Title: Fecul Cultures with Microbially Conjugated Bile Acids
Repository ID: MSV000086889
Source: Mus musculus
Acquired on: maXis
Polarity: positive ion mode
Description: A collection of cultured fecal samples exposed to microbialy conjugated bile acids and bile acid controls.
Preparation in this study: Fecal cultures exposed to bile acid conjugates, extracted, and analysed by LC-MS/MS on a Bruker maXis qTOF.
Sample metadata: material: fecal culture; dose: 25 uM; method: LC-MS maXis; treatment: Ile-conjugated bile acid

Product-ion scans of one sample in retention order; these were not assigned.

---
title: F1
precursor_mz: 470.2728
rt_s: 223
ions:
  110.069: 18
  116.071: 58
  127.085: 29
  142.082: 10
  175.081: 9
  187.105: 100
  188.108: 11
  227.122: 13
  244.126: 10
  245.130: 15
  263.137: 13
  294.003: 9
  295.144: 9
  306.152: 9
  376.158: 10
  385.222: 11
  392.189: 10
  424.310: 9

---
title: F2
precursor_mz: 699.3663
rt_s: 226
ions:
  155.080: 4
  243.130: 6
  244.129: 5
  256.130: 4
  284.121: 23
  415.217: 100
  416.221: 20

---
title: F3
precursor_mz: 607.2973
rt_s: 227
ions:
  86.095: 44
  129.100: 73
  136.073: 68
  186.164: 40
  200.138: 52
  201.123: 45
  213.156: 43
  215.137: 71
  226.118: 86
  229.156: 45
  243.129: 49
  353.149: 80
  391.233: 67
  403.125: 100
  415.738: 42
  468.243: 78
  486.271: 43
  567.299: 70

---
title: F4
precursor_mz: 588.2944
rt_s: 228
ions:
  136.073: 4
  169.131: 10
  197.125: 5
  215.138: 7
  226.153: 5
  263.137: 100
  264.141: 16
  326.170: 8

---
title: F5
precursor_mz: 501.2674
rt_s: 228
ions:
  127.084: 19
  136.073: 20
  155.079: 32
  169.132: 21
  181.097: 9
  197.126: 10
  201.121: 5
  215.138: 100
  216.138: 7
  230.113: 6
  258.103: 6
  272.158: 32
  275.105: 8
  292.125: 24
  293.126: 5
  310.210: 8
  367.231: 5
  421.170: 13

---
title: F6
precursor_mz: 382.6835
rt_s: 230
ions:
  102.051: 12
  130.060: 13
  132.078: 8
  146.058: 20
  151.059: 7
  153.090: 5
  159.088: 28
  183.150: 13
  186.092: 8
  188.067: 100
  189.070: 21
  197.088: 5
  203.100: 8
  205.095: 7
  245.100: 6
  259.071: 10
  266.188: 5
  268.130: 6

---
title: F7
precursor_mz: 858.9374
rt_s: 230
ions:
  217.112: 6
  259.092: 6
  277.100: 20
  292.160: 14
  341.179: 6
  348.136: 11
  371.150: 5
  391.228: 27
  392.223: 4
  403.175: 4
  475.225: 11
  647.247: 100
  648.249: 29
  649.264: 11
  746.311: 22
  747.320: 8
  855.434: 8
  858.938: 54

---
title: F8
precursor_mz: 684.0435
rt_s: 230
ions:
  185.161: 12
  199.102: 5
  213.158: 12
  217.117: 100
  218.118: 10
  244.127: 4
  318.166: 12
  327.208: 6
  454.258: 5

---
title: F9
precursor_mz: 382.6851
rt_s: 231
ions:
  116.069: 6
  120.045: 7
  130.086: 8
  139.079: 7
  146.056: 7
  150.051: 7
  159.089: 22
  175.108: 5
  181.100: 7
  183.146: 16
  185.091: 9
  188.070: 100
  189.071: 8
  199.105: 6
  203.102: 6
  245.094: 10
  306.112: 6
  350.143: 7

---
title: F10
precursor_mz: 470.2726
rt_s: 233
ions:
  120.079: 8
  127.085: 7
  155.079: 13
  183.148: 4
  229.151: 100
  230.155: 9
  410.251: 10

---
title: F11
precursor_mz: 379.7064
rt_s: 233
ions:
  84.041: 8
  120.079: 15
  143.118: 48
  169.092: 8
  171.109: 12
  183.109: 24
  199.104: 38
  200.107: 8
  217.131: 100
  218.132: 10
  227.100: 49
  228.105: 13
  229.115: 19
  245.125: 72
  246.127: 7
  268.161: 27
  326.159: 15
  344.187: 13

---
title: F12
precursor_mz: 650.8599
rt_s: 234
ions:
  229.154: 10
  230.112: 60
  231.097: 100
  232.098: 10

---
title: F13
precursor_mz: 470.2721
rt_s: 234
ions:
  86.097: 9
  132.077: 5
  136.072: 5
  155.081: 11
  183.147: 10
  187.103: 5
  201.123: 9
  229.113: 6
  229.154: 100
  230.155: 14
  244.091: 5
  342.203: 6
  404.737: 5
  410.246: 8
  467.276: 7

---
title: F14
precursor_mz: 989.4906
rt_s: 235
ions:
  212.101: 12
  213.107: 5
  229.152: 20
  437.171: 5
  440.247: 100
  441.250: 24
  550.255: 7
  761.338: 7
  989.485: 25

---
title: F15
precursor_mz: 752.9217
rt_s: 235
ions:
  215.137: 100
  231.094: 10
  244.122: 15
  263.137: 14
  316.190: 13
  325.197: 11
  331.158: 16
  340.160: 11
  341.175: 19
  453.243: 15
  489.234: 49
  514.282: 14
  527.288: 14
  635.333: 19
  636.346: 13
  653.357: 69
  689.429: 10
  751.365: 97

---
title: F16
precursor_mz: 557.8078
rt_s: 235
ions:
  136.073: 17
  140.141: 9
  155.078: 16
  169.129: 9
  215.136: 100
  216.140: 16
  229.156: 15
  243.129: 20
  258.103: 17
  272.158: 35
  277.157: 10
  284.123: 17
  292.126: 11
  360.191: 9
  372.174: 17
  415.212: 28
  421.173: 10
  486.222: 9

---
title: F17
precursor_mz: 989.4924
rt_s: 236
ions:
  212.100: 8
  229.152: 16
  440.248: 100
  441.252: 21
  550.251: 10
  551.252: 4
  989.491: 22

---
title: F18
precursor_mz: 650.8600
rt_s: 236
ions:
  229.152: 23
  230.111: 22
  231.095: 100
  232.100: 14
  292.166: 6
  327.130: 5
  391.238: 6

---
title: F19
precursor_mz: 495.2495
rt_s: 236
ions:
  120.079: 5
  183.146: 4
  184.105: 5
  207.111: 100
  208.112: 6
  212.099: 10
  213.102: 5
  229.153: 74
  230.152: 8
  235.108: 18
  236.108: 6
  419.154: 6
  437.172: 7
  440.245: 11

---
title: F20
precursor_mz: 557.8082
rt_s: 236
ions:
  127.084: 9
  136.079: 14
  155.079: 36
  197.131: 8
  215.137: 100
  216.141: 11
  243.134: 8
  249.156: 16
  258.106: 19
  272.157: 33
  273.162: 8
  277.152: 9
  284.122: 7
  292.122: 8
  310.209: 9
  405.208: 13
  415.215: 18
  534.250: 9

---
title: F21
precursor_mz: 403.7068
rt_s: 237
ions:
  103.050: 8
  116.090: 13
  120.079: 93
  141.102: 24
  148.054: 12
  153.101: 10
  157.077: 8
  169.093: 36
  181.092: 8
  213.084: 10
  217.133: 56
  219.146: 40
  245.110: 100
  247.142: 32
  248.153: 9
  316.156: 12
  318.175: 14
  319.182: 8

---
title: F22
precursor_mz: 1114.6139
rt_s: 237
ions:
  230.100: 6
  534.244: 7
  567.299: 6
  581.358: 29
  582.376: 18
  689.417: 7
  730.369: 15
  843.452: 24
  844.476: 9
  900.499: 22
  901.494: 11
  964.415: 7
  1082.120: 7
  1093.039: 7
  1094.926: 6
  1109.868: 8
  1112.597: 11
  1114.625: 100

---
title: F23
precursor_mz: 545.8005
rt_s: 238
ions:
  120.082: 14
  129.101: 12
  143.116: 20
  171.113: 34
  215.141: 8
  217.133: 100
  218.137: 7
  226.119: 9
  227.102: 19
  229.155: 9
  231.168: 20
  245.125: 39
  246.134: 9
  292.164: 8
  326.175: 25
  351.205: 28
  391.228: 9
  450.271: 9

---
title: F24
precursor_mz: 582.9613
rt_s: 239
ions:
  110.069: 12
  116.068: 12
  120.074: 12
  129.097: 13
  136.074: 18
  148.055: 8
  185.163: 19
  197.128: 11
  201.116: 8
  213.161: 17
  226.154: 20
  229.152: 26
  240.137: 10
  244.131: 49
  248.151: 9
  263.137: 100
  264.142: 10
  326.171: 12

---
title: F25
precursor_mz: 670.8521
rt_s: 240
ions:
  136.075: 7
  173.127: 11
  199.106: 6
  201.120: 38
  202.124: 4
  217.131: 4
  227.101: 25
  245.121: 5
  263.135: 9
  283.140: 6
  300.190: 44
  301.193: 11
  358.194: 100
  359.197: 21
  463.248: 7
  634.320: 14
  635.335: 8
  668.327: 5

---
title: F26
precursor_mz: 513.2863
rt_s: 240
ions:
  102.057: 7
  167.115: 5
  171.148: 18
  172.150: 8
  199.141: 15
  209.090: 6
  227.096: 5
  229.149: 5
  245.113: 100
  246.112: 11
  247.119: 5
  342.189: 7
  343.176: 6
  355.162: 5
  455.260: 15
  472.280: 7
  486.259: 5
  503.219: 4

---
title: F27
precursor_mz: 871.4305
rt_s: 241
ions:
  173.090: 7
  213.165: 6
  215.142: 8
  227.102: 9
  244.129: 100
  245.119: 6
  292.125: 9
  314.169: 6
  343.261: 8
  347.205: 8
  358.158: 8
  428.216: 11
  436.255: 7
  440.260: 7
  474.249: 6
  519.285: 9
  647.267: 11
  736.362: 6

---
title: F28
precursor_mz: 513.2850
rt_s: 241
ions:
  120.078: 7
  171.147: 25
  195.107: 4
  199.103: 5
  199.142: 7
  217.134: 4
  227.100: 9
  245.111: 100
  246.114: 11
  342.176: 10
  355.158: 4
  358.212: 6
  427.262: 4
  455.263: 18
  472.287: 8

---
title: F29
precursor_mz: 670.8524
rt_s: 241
ions:
  110.068: 11
  136.071: 15
  173.128: 34
  185.164: 11
  199.109: 11
  201.119: 73
  227.097: 23
  230.104: 11
  244.125: 11
  263.136: 24
  283.139: 16
  300.189: 70
  301.195: 13
  358.195: 100
  359.195: 22
  463.246: 22
  464.254: 13
  634.326: 40

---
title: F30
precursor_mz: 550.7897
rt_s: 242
ions:
  120.079: 11
  136.074: 22
  213.084: 10
  217.130: 10
  230.109: 100
  231.112: 15
  232.119: 6
  235.140: 7
  240.175: 4
  245.127: 11
  252.125: 5
  263.132: 10
  264.134: 7
  337.215: 17
  338.220: 6
  361.196: 5
  365.215: 17
  376.183: 6

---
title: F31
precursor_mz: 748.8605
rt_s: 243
ions:
  196.059: 11
  213.122: 5
  217.129: 6
  259.072: 9
  263.136: 100
  264.139: 19
  277.084: 25
  392.176: 8
  521.205: 6
  748.850: 5

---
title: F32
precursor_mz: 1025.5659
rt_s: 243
ions:
  245.117: 4
  342.180: 7
  355.157: 4
  356.145: 4
  373.167: 6
  374.177: 4
  583.317: 16
  584.330: 8
  585.349: 4
  653.402: 16
  654.404: 5
  781.456: 33
  782.463: 15
  783.451: 7
  827.423: 60
  828.430: 42
  829.437: 11
  1025.559: 100

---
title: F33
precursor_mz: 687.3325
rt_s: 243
ions:
  212.101: 13
  213.124: 16
  217.079: 11
  229.152: 100
  230.115: 4
  230.154: 15
  244.131: 4
  263.136: 7
  288.115: 13
  423.214: 5
  440.246: 38
  441.250: 11
  442.244: 4
  461.281: 5
  534.215: 5
  619.265: 5

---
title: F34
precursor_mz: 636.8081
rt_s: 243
ions:
  159.076: 5
  212.102: 10
  229.153: 100
  230.156: 9
  244.133: 4
  263.136: 6
  440.249: 24
  441.255: 4
  500.208: 5
  534.218: 5
  553.329: 4

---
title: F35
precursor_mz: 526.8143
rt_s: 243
ions:
  171.111: 5
  171.143: 6
  187.106: 30
  215.099: 7
  229.153: 100
  230.154: 18
  494.231: 4

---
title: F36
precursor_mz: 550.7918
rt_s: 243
ions:
  133.059: 6
  136.071: 6
  201.118: 4
  213.087: 9
  217.132: 8
  229.153: 4
  230.111: 100
  231.117: 9
  235.143: 19
  236.144: 5
  245.128: 8
  252.134: 6
  263.139: 11
  264.144: 5
  337.225: 11
  338.213: 4
  365.220: 24
  366.218: 4

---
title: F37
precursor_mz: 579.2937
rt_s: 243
ions:
  101.069: 8
  120.077: 21
  129.096: 9
  136.073: 31
  147.078: 11
  173.123: 11
  212.099: 14
  229.151: 100
  231.158: 9
  233.124: 12
  235.107: 8
  263.104: 10
  263.137: 49
  276.126: 9
  279.128: 57
  280.138: 12
  309.140: 10
  357.143: 8

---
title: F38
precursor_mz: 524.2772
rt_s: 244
ions:
  110.070: 6
  169.132: 5
  171.113: 6
  171.147: 9
  187.104: 34
  188.107: 7
  199.139: 5
  215.100: 11
  229.152: 100
  230.157: 9
  245.110: 10
  251.145: 5
  494.232: 5

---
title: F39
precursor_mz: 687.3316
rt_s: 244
ions:
  183.146: 4
  212.101: 15
  213.124: 4
  217.079: 19
  229.153: 100
  230.157: 12
  288.117: 11
  343.194: 5
  440.248: 34
  441.253: 9
  534.218: 4

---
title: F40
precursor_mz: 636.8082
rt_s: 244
ions:
  159.075: 4
  185.092: 5
  212.100: 11
  229.153: 100
  230.157: 17
  343.195: 4
  440.248: 29
  441.252: 9
  534.222: 8

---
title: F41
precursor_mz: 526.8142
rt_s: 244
ions:
  171.113: 5
  183.149: 4
  187.106: 15
  229.153: 100
  230.158: 13
  526.816: 6

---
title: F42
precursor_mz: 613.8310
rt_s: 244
ions:
  120.080: 12
  136.074: 19
  156.074: 19
  173.127: 47
  174.130: 8
  201.123: 100
  213.166: 7
  217.136: 10
  235.148: 16
  263.137: 48
  300.190: 85
  301.192: 11
  337.218: 7
  365.214: 17
  366.213: 7
  464.248: 8
  520.285: 43
  521.292: 11

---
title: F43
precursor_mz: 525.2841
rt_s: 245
ions:
  171.112: 6
  187.105: 12
  229.153: 100
  230.156: 11

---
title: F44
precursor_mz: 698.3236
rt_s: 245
ions:
  120.079: 7
  141.101: 8
  189.086: 8
  212.104: 11
  215.153: 5
  217.076: 14
  229.153: 100
  230.152: 9
  263.138: 10
  288.119: 20
  289.119: 6
  326.170: 6
  343.198: 10
  440.248: 35
  462.231: 6
  472.197: 5
  635.985: 6
  698.332: 9

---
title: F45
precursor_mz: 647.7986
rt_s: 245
ions:
  120.082: 7
  147.076: 8
  157.090: 9
  159.078: 20
  183.142: 10
  187.070: 10
  187.103: 6
  199.140: 6
  199.174: 6
  229.153: 100
  230.153: 13
  263.137: 18
  279.116: 6
  419.197: 6
  440.249: 11
  462.224: 10
  500.208: 6
  554.765: 18

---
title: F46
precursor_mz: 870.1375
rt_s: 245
ions:
  136.075: 13
  148.061: 9
  187.103: 9
  201.119: 10
  217.116: 81
  230.115: 10
  244.125: 28
  245.116: 13
  263.135: 16
  264.138: 10
  276.103: 9
  292.129: 100
  293.127: 19
  349.144: 17
  440.255: 9
  528.303: 9
  559.286: 9
  736.342: 11

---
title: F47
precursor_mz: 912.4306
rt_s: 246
ions:
  229.153: 81
  257.131: 5
  269.118: 5
  275.096: 5
  287.137: 8
  439.266: 5
  440.249: 100
  441.248: 26
  527.261: 6
  551.243: 11
  552.228: 5
  666.271: 19
  719.308: 7
  737.304: 49
  738.317: 12
  755.397: 13
  910.217: 6
  912.434: 12

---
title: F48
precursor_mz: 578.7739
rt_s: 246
ions:
  110.072: 7
  136.072: 12
  185.164: 7
  212.068: 5
  213.158: 6
  229.094: 5
  229.152: 21
  230.155: 6
  233.127: 6
  263.138: 10
  279.131: 100
  280.136: 18
  340.120: 6
  357.150: 15
  459.198: 5
  504.217: 10
  505.206: 7
  539.245: 10

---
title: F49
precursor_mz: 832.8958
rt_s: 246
ions:
  183.149: 5
  212.100: 25
  229.154: 90
  230.155: 21
  263.137: 5
  309.142: 4
  341.166: 5
  343.195: 6
  358.194: 11
  395.231: 6
  423.221: 6
  440.247: 100
  441.252: 29
  561.227: 5
  562.216: 4
  579.243: 20
  580.239: 5
  755.376: 8

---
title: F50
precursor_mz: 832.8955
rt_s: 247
ions:
  212.102: 19
  229.153: 100
  230.158: 15
  343.195: 9
  440.251: 100
  441.256: 22
  442.256: 6
  579.245: 22
  580.245: 7
  755.388: 5

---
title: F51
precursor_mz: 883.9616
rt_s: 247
ions:
  86.094: 9
  130.063: 7
  201.122: 32
  212.098: 11
  229.154: 28
  244.128: 100
  245.123: 16
  263.136: 9
  300.191: 51
  364.180: 10
  440.247: 32
  441.248: 10
  463.252: 31
  653.343: 9
  707.380: 25
  750.795: 8
  880.482: 8
  883.957: 35

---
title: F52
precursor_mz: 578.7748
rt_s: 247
ions:
  86.094: 9
  136.073: 5
  183.148: 8
  185.162: 53
  213.159: 36
  214.158: 6
  229.153: 81
  230.111: 5
  230.153: 7
  233.124: 9
  270.181: 6
  279.132: 100
  280.139: 16
  357.148: 11
  358.132: 5
  410.259: 5
  504.213: 6
  539.255: 5

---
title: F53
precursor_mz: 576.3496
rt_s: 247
ions:
  86.095: 14
  136.074: 10
  183.148: 6
  185.164: 71
  186.168: 7
  213.158: 45
  229.154: 100
  230.157: 16
  233.128: 9
  243.107: 7
  261.126: 10
  270.179: 5
  279.133: 51
  280.135: 10
  358.135: 5
  404.716: 5
  505.242: 5
  576.353: 6

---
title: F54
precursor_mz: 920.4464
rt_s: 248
ions:
  101.070: 12
  173.091: 12
  217.120: 8
  229.152: 64
  230.156: 15
  287.142: 12
  410.204: 8
  440.247: 68
  554.349: 9
  640.367: 69
  641.364: 32
  737.311: 38
  738.301: 13
  755.393: 19
  787.374: 10
  907.744: 8
  911.930: 9
  918.478: 100

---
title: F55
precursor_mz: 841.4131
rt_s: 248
ions:
  185.165: 5
  212.102: 8
  229.153: 78
  230.113: 7
  230.155: 11
  244.127: 11
  292.129: 5
  293.131: 6
  343.196: 5
  407.215: 5
  440.249: 100
  441.254: 27
  442.246: 8
  553.328: 8
  579.239: 18
  580.246: 7
  755.393: 8
  832.909: 6

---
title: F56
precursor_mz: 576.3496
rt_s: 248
ions:
  116.071: 5
  185.163: 69
  186.166: 10
  213.159: 28
  229.153: 100
  230.156: 21
  270.181: 5
  279.132: 20
  410.249: 5
  576.351: 5

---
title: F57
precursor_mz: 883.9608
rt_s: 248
ions:
  201.120: 17
  217.136: 5
  229.148: 12
  230.156: 6
  244.128: 64
  245.130: 22
  300.191: 100
  301.192: 15
  357.204: 6
  435.262: 17
  440.253: 16
  463.251: 33
  464.260: 9
  507.263: 6
  653.331: 7
  707.371: 6
  869.987: 6
  883.958: 18

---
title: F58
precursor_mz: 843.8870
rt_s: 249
ions:
  212.101: 17
  229.154: 100
  230.117: 5
  230.161: 14
  244.123: 6
  264.134: 6
  292.128: 11
  343.197: 7
  440.249: 77
  441.256: 15
  561.236: 6
  579.238: 19
  580.232: 7
  581.222: 5
  676.273: 5
  755.385: 7
  833.380: 8
  843.885: 14

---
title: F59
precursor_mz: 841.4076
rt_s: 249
ions:
  136.071: 6
  212.101: 34
  215.136: 6
  226.119: 7
  229.153: 99
  230.155: 20
  231.168: 7
  279.135: 6
  393.176: 6
  440.249: 100
  441.250: 21
  442.260: 11
  553.334: 10
  579.250: 18
  580.226: 7
  640.361: 7
  755.395: 15
  838.816: 6

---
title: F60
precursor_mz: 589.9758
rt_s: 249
ions:
  136.076: 15
  147.076: 11
  173.127: 50
  201.120: 62
  202.127: 12
  217.132: 27
  218.136: 10
  227.106: 10
  229.155: 23
  244.128: 100
  245.131: 24
  263.135: 50
  264.138: 10
  277.158: 10
  286.142: 18
  300.191: 42
  302.205: 15
  530.776: 10

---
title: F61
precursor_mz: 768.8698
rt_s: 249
ions:
  120.084: 11
  171.145: 12
  199.141: 23
  212.100: 15
  229.153: 100
  230.113: 10
  230.152: 17
  244.127: 21
  245.135: 11
  263.138: 12
  265.117: 11
  323.171: 12
  440.250: 38
  601.299: 10
  647.313: 11
  670.320: 14
  734.341: 22
  735.363: 11

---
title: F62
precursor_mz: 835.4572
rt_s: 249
ions:
  212.100: 16
  229.152: 91
  230.156: 9
  323.168: 6
  341.182: 6
  343.193: 6
  358.193: 24
  359.196: 21
  440.248: 100
  441.248: 26
  521.257: 7
  522.255: 5
  534.256: 5
  562.210: 6
  579.238: 23
  640.359: 8
  832.390: 7
  833.401: 7

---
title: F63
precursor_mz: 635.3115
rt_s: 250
ions:
  120.077: 4
  136.073: 5
  166.048: 6
  229.150: 18
  230.152: 5
  263.135: 8
  265.116: 6
  279.133: 100
  280.135: 12
  617.305: 5
  618.273: 5
  633.317: 8

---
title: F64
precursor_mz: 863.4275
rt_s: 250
ions:
  141.102: 6
  205.118: 10
  230.111: 38
  231.175: 7
  245.121: 6
  263.135: 6
  308.187: 6
  392.186: 7
  492.256: 6
  548.270: 10
  640.354: 6
  641.323: 10
  665.436: 8
  684.331: 6
  728.390: 8
  826.910: 6
  853.060: 7
  863.428: 100

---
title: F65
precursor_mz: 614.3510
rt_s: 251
ions:
  155.080: 18
  169.134: 4
  199.177: 10
  215.137: 100
  216.140: 13
  226.152: 5
  227.174: 13
  258.101: 5
  272.158: 38
  273.157: 5
  292.129: 7
  310.212: 4
  385.241: 13
  390.234: 7
  421.168: 5
  581.363: 8

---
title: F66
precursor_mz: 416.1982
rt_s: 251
ions:
  84.044: 7
  102.052: 17
  119.044: 8
  120.079: 26
  132.098: 30
  136.074: 100
  137.078: 7
  199.104: 10
  227.104: 12
  233.132: 11
  243.133: 11
  261.123: 14
  283.142: 76
  284.146: 20
  293.125: 8
  311.137: 45
  312.146: 18
  390.161: 8

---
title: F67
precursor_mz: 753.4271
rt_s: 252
ions:
  197.124: 11
  229.152: 100
  230.111: 32
  230.156: 11
  258.105: 84
  338.131: 12
  409.203: 12
  437.201: 33
  454.227: 13
  550.285: 15
  567.311: 31
  607.306: 11
  624.333: 16
  624.876: 33
  625.375: 19
  744.418: 16
  744.916: 17
  753.424: 92

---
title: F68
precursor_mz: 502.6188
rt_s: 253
ions:
  167.070: 7
  169.132: 23
  195.073: 7
  197.125: 19
  198.133: 8
  212.102: 12
  229.152: 100
  230.110: 27
  230.156: 13
  233.158: 7
  240.095: 21
  241.079: 12
  258.106: 20
  310.196: 8
  355.154: 8
  436.228: 7
  454.230: 9
  455.269: 7

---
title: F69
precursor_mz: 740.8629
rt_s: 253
ions:
  217.132: 9
  233.091: 14
  245.125: 15
  261.086: 10
  263.137: 100
  264.143: 16
  392.183: 7

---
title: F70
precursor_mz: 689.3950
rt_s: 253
ions:
  116.073: 8
  199.106: 6
  227.103: 7
  229.154: 100
  230.156: 14
  263.134: 7
  280.166: 15
  308.161: 5
  326.171: 6
  393.247: 15
  409.204: 6
  421.240: 10
  437.204: 7
  438.204: 7
  439.253: 13
  478.267: 9
  496.280: 6
  689.388: 10

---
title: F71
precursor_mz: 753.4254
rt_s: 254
ions:
  169.132: 5
  229.152: 30
  230.112: 8
  240.096: 5
  258.106: 25
  409.203: 5
  437.201: 11
  454.227: 7
  550.283: 6
  567.311: 12
  624.333: 5
  624.874: 30
  625.374: 23
  625.878: 8
  744.419: 18
  744.918: 19
  745.422: 7
  753.424: 100

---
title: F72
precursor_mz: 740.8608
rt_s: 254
ions:
  217.132: 6
  233.094: 10
  245.124: 8
  261.088: 11
  263.136: 100
  264.140: 19
  392.180: 5
  610.812: 4
  740.861: 4

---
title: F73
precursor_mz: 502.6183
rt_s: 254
ions:
  167.081: 6
  169.132: 34
  185.091: 6
  195.076: 12
  197.127: 24
  198.128: 6
  212.101: 15
  213.086: 14
  229.153: 100
  230.111: 31
  230.155: 19
  240.097: 16
  241.079: 7
  258.106: 22
  338.131: 9
  437.202: 6
  454.225: 7
  467.268: 6

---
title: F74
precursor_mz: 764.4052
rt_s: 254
ions:
  147.075: 9
  217.126: 6
  229.158: 8
  230.112: 14
  244.126: 100
  245.129: 13
  263.138: 9
  479.261: 5
  507.254: 9
  529.293: 5
  594.311: 4
  656.319: 14
  764.413: 5
